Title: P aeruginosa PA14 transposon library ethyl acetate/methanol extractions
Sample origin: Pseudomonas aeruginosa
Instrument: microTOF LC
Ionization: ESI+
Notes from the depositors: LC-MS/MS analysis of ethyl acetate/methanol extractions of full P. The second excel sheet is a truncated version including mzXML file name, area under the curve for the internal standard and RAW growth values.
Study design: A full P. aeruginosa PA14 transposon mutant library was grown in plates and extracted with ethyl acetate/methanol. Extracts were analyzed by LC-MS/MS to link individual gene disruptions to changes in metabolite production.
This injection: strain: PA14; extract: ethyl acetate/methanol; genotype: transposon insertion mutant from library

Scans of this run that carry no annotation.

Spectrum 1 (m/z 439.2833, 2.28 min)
productMz <- c(98.063, 183.149, 184.151, 196.059, 197.153, 211.144, 212.141, 213.122, 226.158, 229.154, 230.156, 324.225, 326.205, 327.206)
int <- c(9, 69, 17, 6, 7, 100, 16, 52, 5, 65, 10, 9, 79, 12)

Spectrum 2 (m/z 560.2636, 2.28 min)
productMz <- c(70.065, 120.081, 141.101, 169.096, 217.127, 245.114, 246.115, 298.156, 316.161, 360.190, 392.182, 393.186, 489.228, 560.264)
int <- c(4, 12, 17, 43, 6, 100, 14, 2, 11, 7, 7, 2, 4, 3)

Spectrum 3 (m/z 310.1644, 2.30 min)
productMz <- c(70.064, 84.082, 104.053, 116.072, 120.083, 130.083, 147.112, 148.116, 201.143, 217.131, 227.130, 244.165, 254.136, 300.170)
int <- c(39, 9, 13, 10, 51, 13, 46, 11, 12, 51, 8, 100, 9, 40)

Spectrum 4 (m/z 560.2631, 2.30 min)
productMz <- c(70.064, 120.081, 141.101, 148.062, 169.096, 217.130, 227.102, 245.112, 246.119, 263.140, 298.152, 316.166, 360.197, 392.180)
int <- c(4, 6, 18, 3, 33, 7, 3, 100, 10, 5, 4, 8, 3, 8)

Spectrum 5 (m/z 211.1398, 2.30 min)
productMz <- c(70.066, 98.057, 118.058, 138.124, 152.057, 153.065, 154.074, 168.068, 169.074, 179.059, 183.093, 196.060, 197.069, 198.078)
int <- c(13, 6, 6, 9, 6, 12, 21, 56, 13, 9, 13, 19, 100, 10)

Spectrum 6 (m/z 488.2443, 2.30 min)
productMz <- c(86.094, 120.080, 136.076, 147.076, 183.151, 211.146, 217.134, 218.140, 233.128, 244.129, 245.124, 261.117, 341.181, 342.182)
int <- c(22, 35, 20, 30, 24, 31, 52, 22, 33, 100, 60, 24, 96, 26)

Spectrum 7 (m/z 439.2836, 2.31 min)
productMz <- c(70.064, 86.095, 98.060, 116.066, 183.148, 184.151, 211.142, 212.143, 213.129, 217.121, 229.153, 230.151, 324.227, 326.205)
int <- c(16, 19, 8, 14, 100, 26, 85, 8, 20, 9, 93, 12, 11, 100)

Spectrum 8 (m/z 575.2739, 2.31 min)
productMz <- c(211.144, 215.132, 216.094, 217.133, 223.155, 226.115, 229.155, 245.131, 251.147, 314.136, 331.158, 343.177, 428.215, 429.215)
int <- c(65, 18, 30, 97, 43, 24, 26, 47, 34, 19, 53, 21, 100, 19)

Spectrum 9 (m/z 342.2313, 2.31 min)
productMz <- c(70.062, 86.097, 134.074, 161.085, 176.035, 183.146, 195.073, 201.080, 206.073, 229.153, 230.152, 252.142, 291.112, 340.167)
int <- c(4, 11, 3, 3, 4, 8, 4, 4, 4, 100, 19, 3, 3, 4)

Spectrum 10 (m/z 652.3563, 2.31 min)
productMz <- c(208.105, 209.097, 217.117, 218.123, 226.118, 276.169, 314.167, 315.174, 321.189, 322.174, 339.201, 427.243, 634.354, 635.358)
int <- c(17, 10, 39, 8, 14, 6, 100, 18, 10, 17, 18, 8, 8, 7)

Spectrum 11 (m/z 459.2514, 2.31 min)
productMz <- c(70.066, 132.103, 169.133, 197.129, 198.120, 226.117, 242.146, 243.134, 244.133, 260.158, 263.135, 340.186, 357.212, 360.186)
int <- c(25, 21, 36, 61, 39, 100, 43, 46, 30, 49, 48, 21, 80, 44)

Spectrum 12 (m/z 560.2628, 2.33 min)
productMz <- c(120.082, 141.101, 169.097, 217.130, 227.098, 245.113, 246.117, 263.138, 316.165, 360.188, 392.184, 393.181, 489.227)
int <- c(5, 16, 29, 6, 2, 100, 10, 6, 8, 3, 9, 3, 3)

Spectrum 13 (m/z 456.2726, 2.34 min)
productMz <- c(157.057, 169.133, 197.126, 198.126, 211.138, 226.116, 242.151, 243.134, 245.140, 260.166, 263.137, 307.180, 357.214, 360.194)
int <- c(19, 29, 44, 63, 33, 92, 53, 87, 18, 34, 58, 19, 100, 58)

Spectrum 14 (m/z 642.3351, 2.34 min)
productMz <- c(198.124, 212.097, 226.117, 230.117, 258.110, 312.157, 327.166, 330.169, 355.157, 356.155, 357.171, 455.212, 472.237, 473.240)
int <- c(23, 14, 100, 16, 13, 17, 20, 14, 64, 13, 20, 17, 91, 12)

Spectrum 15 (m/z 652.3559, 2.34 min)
productMz <- c(86.094, 101.071, 208.104, 209.090, 211.143, 217.116, 226.117, 244.127, 246.128, 276.171, 314.170, 315.169, 322.168, 339.197)
int <- c(9, 10, 14, 10, 9, 26, 10, 16, 8, 15, 100, 21, 21, 8)

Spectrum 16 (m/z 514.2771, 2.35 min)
productMz <- c(86.094, 87.091, 155.085, 159.076, 175.115, 187.069, 220.055, 229.153, 230.156, 241.119, 244.158, 284.127, 332.115, 415.217)
int <- c(16, 7, 13, 31, 7, 28, 8, 100, 17, 7, 7, 20, 8, 17)

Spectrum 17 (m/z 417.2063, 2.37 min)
productMz <- c(70.063, 116.070, 120.084, 127.086, 128.091, 155.079, 156.082, 197.123, 202.103, 216.122, 217.129, 244.166, 263.138, 306.100)
int <- c(6, 19, 18, 80, 6, 100, 6, 8, 7, 16, 6, 11, 6, 7)

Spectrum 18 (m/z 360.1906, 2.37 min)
productMz <- c(70.065, 86.094, 104.047, 120.082, 183.110, 201.114, 206.110, 213.120, 217.138, 229.156, 230.155, 263.136, 294.746, 347.662)
int <- c(19, 14, 12, 18, 12, 11, 8, 15, 22, 100, 10, 18, 9, 9)

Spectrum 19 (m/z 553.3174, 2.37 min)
productMz <- c(147.077, 183.151, 211.145, 212.103, 229.153, 230.115, 231.117, 244.130, 267.129, 309.143, 325.190, 326.188, 343.200, 440.256)
int <- c(13, 36, 34, 35, 100, 69, 13, 47, 13, 26, 19, 19, 27, 20)

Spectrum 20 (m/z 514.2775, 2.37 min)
productMz <- c(70.066, 159.075, 183.149, 187.070, 229.155, 230.157, 241.118, 243.142, 258.143, 286.135, 328.224, 415.212)
int <- c(4, 12, 7, 14, 100, 9, 4, 3, 2, 4, 2, 2)

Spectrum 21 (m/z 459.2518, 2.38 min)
productMz <- c(70.065, 157.102, 169.133, 197.126, 205.102, 226.116, 229.155, 242.145, 246.138, 263.138, 264.141, 357.204, 360.189, 361.194)
int <- c(10, 13, 33, 19, 12, 11, 37, 12, 16, 100, 10, 13, 80, 18)

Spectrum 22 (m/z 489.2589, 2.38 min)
productMz <- c(86.098, 116.070, 120.080, 136.076, 183.150, 211.145, 233.126, 245.125, 261.121, 263.140, 279.134, 341.186, 374.199, 376.174)
int <- c(14, 13, 12, 25, 38, 61, 100, 17, 49, 19, 27, 13, 10, 14)

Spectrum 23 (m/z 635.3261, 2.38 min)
productMz <- c(126.057, 199.106, 217.120, 218.118, 229.151, 245.125, 294.175, 314.170, 315.174, 316.163, 322.174, 341.182, 361.202, 419.225)
int <- c(10, 17, 38, 9, 20, 21, 11, 100, 23, 10, 10, 14, 8, 8)

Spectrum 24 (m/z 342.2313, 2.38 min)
productMz <- c(84.049, 86.100, 116.065, 167.144, 172.041, 183.159, 191.155, 201.126, 227.070, 228.070, 229.153, 230.152, 231.151, 310.120)
int <- c(8, 8, 9, 7, 7, 10, 10, 9, 8, 7, 100, 8, 7, 9)

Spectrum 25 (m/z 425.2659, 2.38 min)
productMz <- c(70.065, 86.096, 116.070, 156.109, 169.132, 170.133, 183.151, 197.128, 211.143, 212.151, 215.137, 229.151, 310.212, 312.188)
int <- c(18, 11, 17, 7, 59, 14, 76, 49, 100, 12, 26, 9, 18, 17)

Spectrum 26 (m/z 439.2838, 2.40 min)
productMz <- c(70.066, 86.097, 116.069, 126.053, 183.150, 184.153, 211.144, 212.147, 213.123, 229.155, 230.154, 324.228, 326.208, 327.210)
int <- c(8, 9, 6, 9, 99, 10, 100, 10, 12, 93, 10, 5, 73, 7)

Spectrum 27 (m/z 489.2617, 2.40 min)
productMz <- c(70.067, 116.071, 136.074, 183.149, 211.144, 212.145, 217.134, 233.128, 234.131, 261.123, 263.141, 279.136, 374.209, 376.184)
int <- c(9, 26, 48, 78, 87, 12, 9, 100, 10, 56, 26, 39, 11, 21)

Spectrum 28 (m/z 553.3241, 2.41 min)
productMz <- c(183.149, 184.108, 195.071, 211.141, 212.103, 229.155, 230.154, 244.130, 267.133, 309.147, 325.185, 326.187, 343.197, 440.251)
int <- c(16, 9, 9, 15, 43, 100, 16, 8, 8, 17, 20, 7, 16, 24)

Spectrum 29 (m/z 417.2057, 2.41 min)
productMz <- c(70.066, 116.072, 120.082, 127.089, 129.109, 155.080, 159.097, 204.093, 217.140, 218.150, 229.149, 245.129, 274.155, 302.152)
int <- c(12, 9, 19, 36, 8, 100, 14, 7, 9, 9, 7, 9, 9, 7)

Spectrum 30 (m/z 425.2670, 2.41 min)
productMz <- c(70.065, 111.053, 116.070, 149.031, 169.133, 170.130, 183.146, 197.128, 211.144, 212.138, 215.141, 229.155, 271.131, 312.186)
int <- c(18, 9, 18, 8, 63, 10, 31, 17, 100, 9, 26, 9, 10, 17)

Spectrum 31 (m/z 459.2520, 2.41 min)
productMz <- c(70.064, 166.083, 169.133, 170.135, 197.130, 198.141, 201.126, 229.153, 251.137, 263.140, 264.137, 360.089, 360.194, 361.194)
int <- c(14, 7, 33, 5, 19, 8, 7, 8, 11, 100, 6, 6, 83, 12)

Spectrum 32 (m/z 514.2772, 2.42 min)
productMz <- c(116.076, 159.075, 171.073, 183.148, 184.113, 187.072, 197.135, 201.122, 211.146, 229.154, 230.153, 284.126, 369.204, 415.219)
int <- c(5, 9, 8, 11, 5, 11, 10, 6, 6, 100, 14, 6, 8, 11)

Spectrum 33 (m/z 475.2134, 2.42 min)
productMz <- c(129.102, 171.072, 172.079, 215.073, 217.137, 219.078, 221.078, 229.154, 230.080, 230.157, 245.137, 271.162, 273.121, 330.654)
int <- c(8, 13, 5, 6, 7, 17, 9, 100, 7, 22, 7, 6, 6, 6)

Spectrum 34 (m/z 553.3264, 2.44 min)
productMz <- c(70.065, 167.081, 183.147, 211.143, 212.103, 229.154, 230.157, 239.137, 309.146, 325.187, 326.181, 343.197, 440.248, 553.333)
int <- c(9, 10, 10, 26, 44, 100, 14, 9, 19, 20, 10, 13, 22, 8)

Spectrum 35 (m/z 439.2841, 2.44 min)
productMz <- c(70.065, 86.097, 116.068, 126.055, 183.149, 184.157, 211.144, 212.149, 213.126, 229.154, 230.158, 324.222, 326.206, 327.211)
int <- c(16, 8, 5, 5, 72, 4, 64, 4, 4, 100, 11, 6, 95, 24)

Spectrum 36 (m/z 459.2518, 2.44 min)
productMz <- c(70.067, 98.062, 167.115, 169.133, 170.133, 197.130, 213.126, 229.163, 257.119, 263.138, 264.143, 348.190, 360.191, 361.195)
int <- c(9, 5, 4, 26, 6, 14, 3, 3, 3, 100, 9, 3, 67, 10)

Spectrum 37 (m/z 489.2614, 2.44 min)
productMz <- c(116.069, 136.076, 137.080, 183.151, 211.142, 229.140, 233.126, 234.123, 245.129, 261.122, 263.135, 279.133, 374.206, 376.188)
int <- c(15, 40, 23, 67, 82, 25, 100, 21, 45, 70, 53, 56, 24, 26)

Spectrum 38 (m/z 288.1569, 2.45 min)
productMz <- c(70.062, 95.061, 109.040, 110.071, 111.073, 116.072, 143.092, 178.132, 179.135, 206.131, 223.153, 233.128, 234.116, 251.149)
int <- c(14, 12, 7, 100, 7, 22, 7, 97, 6, 12, 62, 7, 11, 39)

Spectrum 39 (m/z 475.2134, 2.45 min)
productMz <- c(197.132, 199.187, 201.117, 212.092, 213.086, 218.146, 229.152, 243.135, 247.107, 252.142, 263.148, 273.055, 326.160, 395.166)
int <- c(8, 9, 9, 9, 11, 9, 100, 9, 9, 9, 15, 8, 12, 9)

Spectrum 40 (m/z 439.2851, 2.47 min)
productMz <- c(70.066, 86.096, 98.057, 126.054, 183.148, 184.148, 195.110, 211.142, 212.142, 229.154, 230.157, 324.232, 326.206, 327.210)
int <- c(13, 9, 8, 5, 56, 4, 4, 44, 3, 100, 12, 4, 90, 14)

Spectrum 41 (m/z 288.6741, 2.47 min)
productMz <- c(70.065, 86.094, 93.044, 110.071, 116.074, 151.116, 178.132, 181.086, 193.134, 206.127, 223.154, 234.127, 251.149, 268.127)
int <- c(29, 21, 18, 100, 29, 11, 60, 15, 11, 12, 96, 22, 56, 15)

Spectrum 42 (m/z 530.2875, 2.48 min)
productMz <- c(127.086, 155.081, 156.093, 217.137, 229.155, 230.159, 245.124, 250.112, 270.145, 284.142, 286.176, 302.152, 377.248, 383.227)
int <- c(17, 41, 5, 10, 100, 21, 10, 5, 5, 9, 4, 13, 4, 14)

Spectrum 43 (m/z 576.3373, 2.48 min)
productMz <- c(110.073, 154.092, 178.130, 183.152, 211.143, 223.155, 224.156, 229.157, 251.148, 326.204, 331.161, 439.304, 461.280, 463.229)
int <- c(25, 13, 34, 21, 52, 69, 20, 46, 100, 25, 16, 13, 17, 14)

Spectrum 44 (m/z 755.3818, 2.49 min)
productMz <- c(167.079, 184.107, 203.065, 212.104, 229.154, 230.154, 309.149, 316.146, 343.196, 354.160, 440.252, 441.252, 482.230, 527.243)
int <- c(8, 8, 7, 48, 100, 12, 8, 12, 9, 6, 66, 19, 6, 9)

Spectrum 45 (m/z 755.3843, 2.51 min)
productMz <- c(167.079, 184.109, 212.102, 213.105, 229.154, 230.154, 316.153, 326.174, 343.196, 413.199, 423.221, 440.250, 441.254, 527.249)
int <- c(9, 15, 73, 8, 100, 12, 10, 8, 9, 10, 11, 99, 17, 10)

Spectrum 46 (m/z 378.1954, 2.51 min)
productMz <- c(70.064, 86.096, 157.060, 167.079, 183.146, 184.104, 195.074, 201.123, 203.069, 212.102, 229.155, 239.136, 263.132, 270.143)
int <- c(61, 32, 29, 35, 21, 31, 20, 19, 17, 33, 100, 18, 19, 17)

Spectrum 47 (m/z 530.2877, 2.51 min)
productMz <- c(120.080, 127.088, 155.081, 183.149, 217.133, 229.155, 230.160, 231.160, 245.133, 246.126, 274.154, 284.143, 286.180, 383.225)
int <- c(8, 30, 23, 8, 16, 100, 10, 8, 6, 5, 10, 6, 13, 19)

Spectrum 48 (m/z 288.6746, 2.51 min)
productMz <- c(68.047, 110.070, 121.041, 170.040, 177.069, 178.129, 179.133, 206.134, 209.104, 223.153, 224.159, 234.126, 252.183, 272.139)
int <- c(12, 55, 12, 12, 15, 100, 17, 22, 12, 64, 16, 24, 13, 13)

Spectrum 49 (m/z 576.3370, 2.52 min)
productMz <- c(116.066, 178.134, 183.148, 197.132, 206.125, 211.143, 212.144, 223.154, 224.161, 229.156, 251.151, 326.204, 327.214, 428.203)
int <- c(17, 20, 54, 16, 15, 47, 19, 59, 16, 22, 100, 29, 19, 15)

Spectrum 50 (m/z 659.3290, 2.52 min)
productMz <- c(141.100, 169.097, 199.108, 227.103, 229.116, 245.119, 247.133, 316.167, 326.178, 343.195, 344.181, 345.184, 491.243, 657.312)
int <- c(12, 30, 14, 33, 16, 16, 11, 16, 12, 11, 100, 15, 13, 24)

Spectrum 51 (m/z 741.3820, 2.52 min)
productMz <- c(155.079, 183.147, 213.096, 217.131, 230.113, 240.164, 252.131, 337.224, 338.230, 365.220, 484.293, 512.286, 513.293, 741.389)
int <- c(46, 45, 29, 19, 100, 20, 28, 59, 25, 38, 63, 83, 21, 50)

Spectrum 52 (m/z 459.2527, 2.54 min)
productMz <- c(70.066, 98.059, 126.057, 169.134, 195.117, 197.126, 205.096, 213.118, 234.116, 263.138, 264.143, 360.190, 361.194, 364.212)
int <- c(9, 4, 3, 18, 7, 13, 3, 3, 3, 100, 12, 59, 19, 3)

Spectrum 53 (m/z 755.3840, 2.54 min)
productMz <- c(86.096, 167.083, 184.104, 212.102, 213.104, 229.154, 230.158, 264.132, 343.198, 423.222, 440.250, 441.255, 442.252, 482.223)
int <- c(8, 8, 12, 64, 8, 100, 12, 6, 7, 7, 75, 12, 7, 10)

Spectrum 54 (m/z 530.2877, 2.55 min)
productMz <- c(127.086, 155.081, 183.152, 211.146, 217.135, 229.153, 230.159, 245.124, 274.152, 286.180, 302.146, 337.222, 383.221, 393.222)
int <- c(11, 37, 8, 6, 16, 100, 8, 6, 10, 9, 9, 8, 16, 8)

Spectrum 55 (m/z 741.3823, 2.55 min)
productMz <- c(188.146, 217.133, 224.147, 230.114, 231.112, 252.133, 284.131, 337.224, 365.226, 484.296, 512.281, 513.303, 594.326, 741.393)
int <- c(26, 51, 17, 100, 19, 45, 17, 56, 26, 41, 67, 22, 24, 32)

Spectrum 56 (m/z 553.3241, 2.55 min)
productMz <- c(70.065, 141.101, 183.148, 200.144, 211.144, 212.098, 229.152, 230.156, 325.182, 326.205, 327.208, 343.201, 344.180, 440.250)
int <- c(7, 10, 8, 13, 15, 14, 100, 11, 8, 86, 14, 13, 7, 8)

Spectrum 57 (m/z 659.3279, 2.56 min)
productMz <- c(120.082, 141.101, 169.096, 199.108, 217.134, 227.106, 229.118, 245.119, 317.164, 326.169, 344.178, 345.184, 491.252, 657.324)
int <- c(23, 12, 35, 16, 15, 26, 19, 17, 10, 12, 100, 14, 10, 19)

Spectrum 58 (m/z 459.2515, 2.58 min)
productMz <- c(70.064, 98.056, 169.133, 170.139, 195.112, 197.129, 198.128, 263.140, 264.145, 265.144, 360.191, 361.194, 362.201, 364.225)
int <- c(18, 6, 38, 6, 6, 37, 6, 100, 17, 5, 78, 17, 7, 15)

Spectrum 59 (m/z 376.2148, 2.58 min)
productMz <- c(70.067, 84.084, 86.094, 110.075, 120.079, 165.107, 175.073, 195.077, 198.055, 211.123, 212.103, 229.155, 230.154, 263.133)
int <- c(40, 18, 29, 14, 53, 20, 27, 23, 17, 16, 24, 100, 31, 23)

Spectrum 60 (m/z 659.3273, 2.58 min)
productMz <- c(141.108, 169.097, 199.108, 227.101, 229.133, 245.124, 247.126, 298.166, 316.166, 344.182, 345.177, 413.221, 491.251, 657.318)
int <- c(10, 43, 21, 76, 10, 20, 11, 9, 15, 100, 21, 10, 27, 18)

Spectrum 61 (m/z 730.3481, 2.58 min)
productMz <- c(70.066, 147.112, 167.082, 209.123, 217.132, 226.154, 227.149, 244.165, 245.163, 340.132, 391.236, 459.206, 487.195, 488.287)
int <- c(7, 12, 8, 4, 26, 17, 5, 100, 12, 19, 5, 6, 7, 13)

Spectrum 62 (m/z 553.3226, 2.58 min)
productMz <- c(200.140, 201.130, 211.143, 212.108, 213.118, 229.152, 230.151, 244.130, 326.204, 327.205, 343.197, 344.185, 439.186, 440.229)
int <- c(12, 11, 15, 10, 18, 100, 18, 10, 74, 12, 11, 9, 18, 10)

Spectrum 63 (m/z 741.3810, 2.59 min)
productMz <- c(127.079, 155.081, 183.151, 213.086, 217.135, 230.112, 245.123, 337.217, 365.215, 366.230, 484.295, 485.285, 512.288, 594.334)
int <- c(19, 31, 21, 18, 28, 100, 18, 28, 28, 21, 44, 18, 58, 23)

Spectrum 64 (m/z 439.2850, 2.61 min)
productMz <- c(70.065, 86.096, 98.061, 116.070, 126.055, 183.148, 184.151, 211.144, 212.149, 229.153, 255.170, 324.224, 326.206, 327.213)
int <- c(11, 9, 3, 10, 3, 100, 9, 92, 8, 25, 3, 6, 24, 3)

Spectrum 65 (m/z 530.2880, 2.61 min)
productMz <- c(70.065, 120.078, 127.086, 155.080, 156.084, 217.134, 229.154, 230.156, 245.128, 274.152, 284.135, 286.178, 383.228, 384.222)
int <- c(6, 9, 13, 32, 7, 18, 100, 18, 10, 10, 6, 23, 22, 8)

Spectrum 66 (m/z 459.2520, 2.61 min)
productMz <- c(70.068, 126.059, 167.105, 169.133, 197.127, 198.123, 202.056, 215.129, 229.159, 263.138, 264.136, 303.210, 360.189, 361.192)
int <- c(10, 8, 4, 47, 25, 5, 4, 5, 5, 83, 22, 4, 100, 17)

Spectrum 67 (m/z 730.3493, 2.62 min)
productMz <- c(70.066, 129.100, 147.111, 217.134, 218.135, 226.155, 230.161, 243.077, 244.164, 245.162, 340.131, 459.205, 488.285, 489.279)
int <- c(5, 7, 13, 27, 5, 12, 4, 4, 100, 16, 22, 8, 13, 6)

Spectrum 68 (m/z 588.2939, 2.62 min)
productMz <- c(70.065, 155.081, 199.102, 217.132, 227.101, 228.114, 229.126, 245.124, 246.119, 247.131, 263.143, 326.160, 344.181, 345.189)
int <- c(17, 14, 22, 29, 76, 26, 28, 32, 11, 12, 16, 25, 100, 14)

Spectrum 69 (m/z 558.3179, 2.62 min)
productMz <- c(120.082, 166.087, 171.143, 195.114, 199.145, 229.154, 245.117, 263.139, 264.142, 327.202, 344.181, 360.191, 361.193, 362.190)
int <- c(5, 6, 7, 7, 7, 8, 4, 98, 14, 5, 5, 100, 24, 7)

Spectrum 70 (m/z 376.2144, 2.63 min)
productMz <- c(70.069, 120.080, 123.048, 169.069, 181.103, 183.145, 186.034, 214.101, 229.153, 237.130, 263.136, 275.070, 287.168, 294.144)
int <- c(18, 25, 11, 12, 10, 17, 10, 9, 100, 11, 24, 10, 11, 11)

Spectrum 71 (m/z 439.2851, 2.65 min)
productMz <- c(70.065, 86.095, 98.057, 116.070, 183.148, 184.150, 211.143, 212.147, 229.154, 230.153, 255.163, 324.231, 326.207, 327.206)
int <- c(8, 14, 4, 11, 91, 11, 100, 9, 31, 4, 3, 8, 25, 4)

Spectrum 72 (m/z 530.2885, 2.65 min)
productMz <- c(70.065, 120.083, 127.086, 155.080, 183.152, 217.137, 229.153, 230.158, 245.128, 284.143, 286.172, 302.150, 383.227, 530.296)
int <- c(6, 7, 16, 31, 4, 11, 100, 9, 5, 7, 16, 6, 14, 5)

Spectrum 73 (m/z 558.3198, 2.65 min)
productMz <- c(70.066, 126.060, 171.149, 195.110, 199.146, 217.134, 230.154, 245.115, 263.139, 264.141, 326.206, 327.214, 360.191, 361.194)
int <- c(3, 4, 6, 5, 3, 3, 2, 4, 100, 11, 2, 3, 92, 19)

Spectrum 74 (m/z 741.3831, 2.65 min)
productMz <- c(155.080, 183.149, 230.113, 231.113, 245.134, 302.146, 337.221, 365.215, 484.291, 485.303, 512.285, 513.287, 594.323, 741.393)
int <- c(22, 27, 100, 12, 12, 15, 33, 19, 29, 11, 48, 18, 16, 51)

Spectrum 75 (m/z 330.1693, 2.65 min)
productMz <- c(84.044, 102.052, 120.080, 141.099, 169.096, 183.110, 199.109, 217.128, 227.101, 229.114, 245.130, 270.160, 298.152, 317.162)
int <- c(19, 16, 36, 26, 100, 32, 19, 69, 15, 25, 24, 31, 81, 17)

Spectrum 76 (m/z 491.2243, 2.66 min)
productMz <- c(70.064, 104.051, 120.081, 181.097, 199.102, 201.105, 217.134, 218.138, 229.103, 245.127, 263.137, 264.131, 328.161, 376.171)
int <- c(21, 44, 38, 54, 25, 65, 73, 20, 21, 100, 67, 23, 27, 73)

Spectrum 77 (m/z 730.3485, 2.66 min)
productMz <- c(84.081, 183.142, 217.135, 226.150, 244.164, 245.166, 339.122, 340.127, 391.232, 459.196, 487.209, 488.280, 520.729, 730.359)
int <- c(9, 12, 30, 23, 100, 25, 9, 16, 13, 8, 10, 21, 8, 36)

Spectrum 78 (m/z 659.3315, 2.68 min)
productMz <- c(120.079, 141.102, 169.096, 199.109, 217.131, 227.102, 228.105, 229.120, 245.126, 247.125, 316.161, 344.182, 345.184, 491.249)
int <- c(6, 26, 34, 12, 7, 36, 7, 15, 9, 8, 11, 100, 15, 11)

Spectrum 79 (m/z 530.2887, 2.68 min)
productMz <- c(70.065, 120.079, 127.086, 155.079, 156.077, 183.149, 217.134, 229.155, 230.156, 245.124, 284.141, 286.176, 302.149, 383.228)
int <- c(8, 6, 19, 31, 5, 6, 11, 100, 19, 6, 5, 13, 5, 11)

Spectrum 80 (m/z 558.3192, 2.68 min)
productMz <- c(72.085, 126.057, 171.144, 199.147, 213.125, 229.148, 230.155, 263.137, 264.142, 360.192, 361.194, 362.204)
int <- c(3, 3, 2, 4, 3, 2, 3, 93, 13, 100, 15, 4)

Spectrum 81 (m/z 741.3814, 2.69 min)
productMz <- c(70.070, 183.150, 188.145, 218.137, 224.140, 229.156, 230.115, 252.132, 284.134, 302.152, 337.228, 365.218, 484.289, 512.286)
int <- c(20, 19, 29, 23, 18, 22, 100, 23, 18, 18, 55, 35, 37, 53)

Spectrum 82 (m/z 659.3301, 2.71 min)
productMz <- c(120.081, 141.102, 169.096, 199.107, 217.133, 227.103, 229.119, 298.152, 316.163, 344.180, 345.183, 374.167, 491.249, 659.336)
int <- c(10, 21, 41, 30, 6, 30, 13, 7, 11, 100, 18, 6, 12, 8)

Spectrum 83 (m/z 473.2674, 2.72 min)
productMz <- c(70.064, 115.092, 120.082, 183.145, 207.081, 213.120, 215.138, 217.133, 218.130, 229.155, 230.154, 245.125, 265.119, 306.169)
int <- c(6, 5, 12, 5, 4, 6, 9, 50, 7, 100, 27, 11, 5, 5)

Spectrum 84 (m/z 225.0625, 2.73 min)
productMz <- c(128.049, 146.058, 152.050, 154.068, 171.048, 178.028, 179.060, 180.067, 197.087, 198.097, 203.055, 207.057, 208.050, 225.065)
int <- c(7, 9, 7, 6, 6, 13, 100, 19, 6, 6, 7, 11, 7, 28)

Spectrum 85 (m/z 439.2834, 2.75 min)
productMz <- c(70.065, 86.098, 98.060, 101.065, 126.061, 147.820, 183.147, 184.152, 195.070, 211.143, 229.154, 230.157, 326.208, 327.210)
int <- c(21, 8, 4, 5, 4, 4, 57, 8, 4, 46, 100, 13, 76, 5)

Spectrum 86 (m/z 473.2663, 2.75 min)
productMz <- c(70.062, 182.108, 183.125, 185.071, 185.157, 190.064, 217.134, 229.151, 230.156, 263.132, 274.088, 326.195, 369.152, 376.227)
int <- c(8, 6, 4, 5, 5, 4, 20, 100, 13, 6, 5, 4, 5, 7)

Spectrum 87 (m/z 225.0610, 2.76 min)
productMz <- c(132.969, 137.005, 150.044, 152.053, 153.044, 154.037, 170.059, 179.059, 180.062, 181.077, 184.075, 197.071, 207.055, 225.063)
int <- c(5, 5, 6, 6, 7, 5, 9, 100, 25, 8, 6, 11, 19, 11)

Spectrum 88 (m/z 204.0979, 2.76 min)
productMz <- c(105.071, 118.065, 129.052, 130.060, 147.066, 151.132, 159.066, 160.070, 170.082, 172.072, 175.064, 186.087, 202.122, 204.099)
int <- c(8, 6, 7, 17, 10, 7, 100, 39, 10, 15, 12, 10, 68, 15)

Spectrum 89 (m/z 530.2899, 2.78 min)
productMz <- c(70.065, 120.080, 127.087, 155.081, 156.084, 183.148, 217.135, 229.156, 230.157, 274.154, 284.140, 302.149, 376.223)
int <- c(4, 4, 18, 32, 2, 2, 4, 100, 11, 4, 5, 4, 2)

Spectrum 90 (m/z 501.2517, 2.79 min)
productMz <- c(136.075, 155.082, 183.149, 204.141, 213.086, 230.113, 245.126, 252.134, 261.120, 269.161, 301.187, 337.224, 365.214, 399.206)
int <- c(16, 26, 26, 14, 40, 100, 21, 15, 20, 12, 13, 29, 12, 12)

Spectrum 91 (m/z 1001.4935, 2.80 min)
productMz <- c(183.147, 229.149, 230.115, 233.136, 252.135, 261.122, 337.222, 338.224, 365.217, 366.226, 408.191, 594.328, 772.411, 1001.506)
int <- c(43, 39, 98, 24, 28, 21, 78, 23, 100, 19, 22, 80, 18, 47)
